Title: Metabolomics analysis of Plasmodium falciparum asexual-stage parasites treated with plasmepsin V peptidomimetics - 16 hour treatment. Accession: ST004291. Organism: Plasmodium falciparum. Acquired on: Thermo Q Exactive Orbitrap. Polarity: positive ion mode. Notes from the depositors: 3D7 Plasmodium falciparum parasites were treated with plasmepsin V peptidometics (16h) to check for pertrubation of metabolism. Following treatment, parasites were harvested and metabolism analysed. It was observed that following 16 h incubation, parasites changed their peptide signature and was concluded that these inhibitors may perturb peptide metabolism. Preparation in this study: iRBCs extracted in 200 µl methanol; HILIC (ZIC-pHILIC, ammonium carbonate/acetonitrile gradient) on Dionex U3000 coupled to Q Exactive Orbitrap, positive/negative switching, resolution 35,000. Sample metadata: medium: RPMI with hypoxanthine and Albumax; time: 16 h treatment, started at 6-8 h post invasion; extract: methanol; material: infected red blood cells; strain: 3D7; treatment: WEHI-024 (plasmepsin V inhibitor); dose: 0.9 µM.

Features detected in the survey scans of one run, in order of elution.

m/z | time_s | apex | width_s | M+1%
801.311 | 188 | 4.7e4 | 11 | -
495.882 | 189 | 5.4e4 | 5 | -
1114.759 | 190 | 8.5e4 | 140 | -
373.233 | 190 | 7.4e4 | 19 | -
636.792 | 190 | 7.4e4 | 99 | -
517.865 | 190 | 6.2e4 | 12 | -
760.790 | 190 | 5.8e4 | 10 | -
340.302 | 190 | 5.4e4 | 15 | -
393.311 | 190 | 4.6e4 | 12 | -
779.830 | 190 | 3.7e4 | 7 | -
163.133 | 190 | 3.6e4 | 7 | -
231.185 | 190 | 3.5e4 | 15 | -
226.180 | 191 | 3.6e4 | 8 | -
581.836 | 192 | 4.3e4 | 6 | -
1011.764 | 192 | 4.0e4 | 17 | -
530.828 | 193 | 1.0e5 | 93 | -
358.892 | 194 | 2.0e5 | 198 | -
398.884 | 194 | 8.4e4 | 104 | -
1189.720 | 194 | 6.5e4 | 35 | -
464.834 | 194 | 4.7e4 | 12 | -
720.773 | 194 | 3.6e4 | 9 | -
128.971 | 195 | 6.7e4 | 6 | -
251.164 | 195 | 6.3e4 | 26 | -
128.938 | 195 | 5.5e4 | 6 | -
340.191 | 195 | 5.1e4 | 10 | 26
199.169 | 195 | 4.8e4 | 14 | -
227.138 | 195 | 4.7e4 | 5 | -
342.264 | 195 | 4.7e4 | 5 | -
212.033 | 195 | 4.5e4 | 20 | -
885.292 | 195 | 4.1e4 | 17 | -
227.218 | 195 | 4.0e4 | 5 | -
528.854 | 195 | 4.0e4 | 10 | -
217.180 | 195 | 3.7e4 | 10 | -
257.149 | 195 | 3.7e4 | 15 | -
100.112 | 196 | 7.1e4 | 37 | -
118.086 | 196 | 6.6e4 | 48 | -
843.300 | 196 | 6.0e4 | 13 | -
317.172 | 196 | 4.3e4 | 4 | -
611.867 | 196 | 3.6e4 | 15 | -
664.347 | 197 | 4.3e4 | 13 | -
1096.718 | 198 | 5.0e4 | 6 | -
706.339 | 198 | 4.9e4 | 15 | -
275.913 | 198 | 4.7e4 | 11 | -
552.809 | 199 | 1.8e5 | 196 | 6
329.005 | 199 | 5.3e4 | 18 | -
1158.721 | 199 | 4.6e4 | 40 | -
539.847 | 199 | 4.3e4 | 10 | -
633.346 | 199 | 4.1e4 | 11 | -
717.328 | 199 | 3.9e4 | 7 | -
785.474 | 199 | 3.5e4 | 8 | -
128.934 | 200 | 5.3e4 | 5 | -
352.754 | 200 | 5.2e4 | 11 | -
327.008 | 200 | 5.0e4 | 33 | -
392.287 | 200 | 4.9e4 | 19 | -
239.089 | 201 | 6.6e4 | 68 | -
128.943 | 201 | 6.4e4 | 63 | -
227.151 | 201 | 4.7e4 | 9 | -
1125.744 | 201 | 3.6e4 | 11 | -
453.277 | 202 | 5.8e4 | 56 | -
928.754 | 202 | 4.7e4 | 17 | -
256.059 | 202 | 3.8e4 | 14 | -
186.123 | 202 | 3.8e4 | 19 | -
612.835 | 203 | 7.3e4 | 18 | -
319.903 | 203 | 4.9e4 | 112 | -
158.154 | 203 | 4.6e4 | 8 | -
1200.714 | 203 | 3.8e4 | 6 | -
382.875 | 203 | 3.5e4 | 3 | -
682.517 | 204 | 4.4e4 | 7 | -
1273.702 | 204 | 4.4e4 | 5 | -
695.849 | 204 | 4.1e4 | 12 | -
658.773 | 205 | 1.1e5 | 209 | -
128.938 | 205 | 6.3e4 | 14 | -
497.855 | 205 | 4.4e4 | 5 | -
486.837 | 206 | 1.6e5 | 179 | -
405.198 | 206 | 8.6e4 | 146 | -
340.302 | 206 | 4.8e4 | 5 | -
1053.758 | 206 | 4.4e4 | 11 | -
497.306 | 206 | 4.2e4 | 7 | -
193.142 | 206 | 3.6e4 | 5 | -
128.963 | 207 | 5.4e4 | 6 | -
958.283 | 207 | 3.8e4 | 4 | -
121.072 | 208 | 4.1e4 | 5 | -
349.264 | 208 | 3.8e4 | 8 | -
297.921 | 209 | 4.6e4 | 40 | -
272.233 | 211 | 4.2e4 | 5 | -
1130.434 | 211 | 4.1e4 | 8 | -
276.195 | 212 | 5.9e4 | 8 | -
741.442 | 213 | 7.2e4 | 5 | -
87.839 | 213 | 5.4e4 | 5 | -
819.510 | 214 | 2.1e5 | 11 | -
821.524 | 214 | 1.4e5 | 9 | 52
918.480 | 214 | 1.2e5 | 10 | -
817.496 | 214 | 8.2e4 | 8 | 64
93.284 | 214 | 6.7e4 | 6 | -
791.483 | 214 | 6.5e4 | 8 | -
797.527 | 215 | 3.4e5 | 9 | -
904.501 | 215 | 2.4e5 | 15 | 55
883.524 | 215 | 2.3e5 | 13 | -
793.494 | 215 | 1.5e5 | 11 | -
697.476 | 215 | 1.2e5 | 11 | 44
986.466 | 215 | 1.1e5 | 9 | -
691.508 | 215 | 1.1e5 | 10 | -
719.460 | 215 | 1.1e5 | 11 | -
769.486 | 215 | 1.1e5 | 8 | -
782.495 | 215 | 9.7e4 | 7 | -
841.494 | 215 | 7.7e4 | 8 | -
1009.741 | 215 | 6.9e4 | 8 | -
239.139 | 215 | 6.7e4 | 12 | -
95.391 | 215 | 5.9e4 | 8 | -
854.488 | 216 | 3.4e5 | 15 | 64
1030.801 | 216 | 3.0e5 | 9 | 64
884.534 | 216 | 2.6e5 | 10 | 72
627.530 | 216 | 1.9e5 | 14 | 48
1054.799 | 216 | 9.8e4 | 8 | 75
745.475 | 216 | 9.7e4 | 9 | -
1026.768 | 216 | 9.5e4 | 6 | -
1035.755 | 216 | 9.1e4 | 9 | -
95.167 | 216 | 8.8e4 | 7 | -
625.513 | 216 | 8.6e4 | 7 | -
87.615 | 216 | 8.2e4 | 5 | -
715.508 | 216 | 7.9e4 | 7 | -
824.542 | 216 | 7.4e4 | 10 | -
652.533 | 216 | 6.7e4 | 5 | -
960.449 | 216 | 6.1e4 | 8 | -
87.951 | 216 | 5.1e4 | 7 | -
808.510 | 217 | 3.4e5 | 13 | -
905.591 | 217 | 3.3e5 | 10 | 63
605.547 | 217 | 3.2e5 | 11 | 54
771.511 | 217 | 3.0e5 | 10 | -
798.528 | 217 | 2.9e5 | 13 | -
902.486 | 217 | 2.6e5 | 12 | 60
787.528 | 217 | 2.6e5 | 8 | -
92.949 | 217 | 2.2e5 | 11 | -
369.351 | 217 | 2.1e5 | 9 | -
1028.786 | 217 | 2.0e5 | 9 | -
1002.770 | 217 | 1.9e5 | 6 | 45
747.493 | 217 | 1.8e5 | 9 | 58
624.501 | 217 | 1.7e5 | 8 | -
695.459 | 217 | 1.6e5 | 6 | -
604.537 | 217 | 1.5e5 | 9 | -
795.511 | 217 | 1.5e5 | 9 | 62
963.473 | 217 | 1.4e5 | 9 | -
820.513 | 217 | 1.3e5 | 11 | -
90.279 | 217 | 1.3e5 | 13 | -
984.451 | 217 | 1.3e5 | 9 | 76
930.603 | 217 | 1.3e5 | 9 | 42
612.501 | 217 | 1.3e5 | 7 | -
848.540 | 217 | 1.1e5 | 6 | -
400.244 | 217 | 9.9e4 | 53 | -
1046.449 | 217 | 9.8e4 | 6 | 41
93.397 | 217 | 9.7e4 | 8 | -
828.473 | 217 | 9.5e4 | 6 | -
1052.780 | 217 | 9.5e4 | 6 | -
879.491 | 218 | 3.9e5 | 13 | -
1004.784 | 218 | 3.6e5 | 8 | 56
909.544 | 218 | 3.2e5 | 10 | 61
90.394 | 218 | 3.2e5 | 10 | -
799.540 | 218 | 2.6e5 | 12 | -
826.558 | 218 | 2.4e5 | 11 | 49
887.558 | 218 | 2.4e5 | 10 | 70
598.487 | 218 | 2.1e5 | 9 | 61
902.572 | 218 | 1.7e5 | 8 | 40
806.492 | 218 | 1.6e5 | 16 | 77
876.556 | 218 | 1.5e5 | 9 | 45
626.518 | 218 | 1.2e5 | 6 | -
93.060 | 218 | 1.1e5 | 10 | -
90.506 | 218 | 1.1e5 | 7 | -
90.058 | 218 | 1.0e5 | 7 | -
383.217 | 218 | 9.7e4 | 34 | -
93.284 | 218 | 9.6e4 | 6 | -
988.483 | 218 | 9.5e4 | 9 | 35
865.576 | 218 | 8.7e4 | 5 | 83
1058.832 | 218 | 8.6e4 | 6 | -
721.476 | 218 | 8.2e4 | 7 | -
90.391 | 218 | 7.8e4 | 4 | -
855.572 | 218 | 7.5e4 | 6 | -
690.505 | 219 | 3.3e5 | 9 | -
92.725 | 219 | 2.5e5 | 11 | -
93.173 | 219 | 1.9e5 | 7 | -
578.521 | 219 | 1.9e5 | 11 | -
575.501 | 219 | 1.5e5 | 10 | 25
907.524 | 219 | 1.5e5 | 7 | -
876.471 | 219 | 1.4e5 | 10 | -
87.839 | 219 | 1.4e5 | 6 | -
92.836 | 219 | 1.4e5 | 10 | -
723.489 | 219 | 1.2e5 | 10 | -
761.516 | 219 | 9.3e4 | 5 | -
932.528 | 219 | 9.3e4 | 6 | -
852.554 | 219 | 8.6e4 | 5 | -
574.483 | 219 | 7.8e4 | 7 | -
203.133 | 219 | 3.6e4 | 7 | -
882.603 | 220 | 3.8e5 | 10 | 34
962.469 | 220 | 2.6e5 | 13 | -
601.518 | 220 | 1.7e5 | 9 | 48
809.513 | 220 | 1.6e5 | 10 | -
348.289 | 220 | 6.1e4 | 5 | -
880.588 | 221 | 2.0e5 | 6 | -
656.523 | 221 | 1.8e5 | 5 | -
357.146 | 221 | 1.5e5 | 9 | -
385.177 | 221 | 1.3e5 | 4 | -
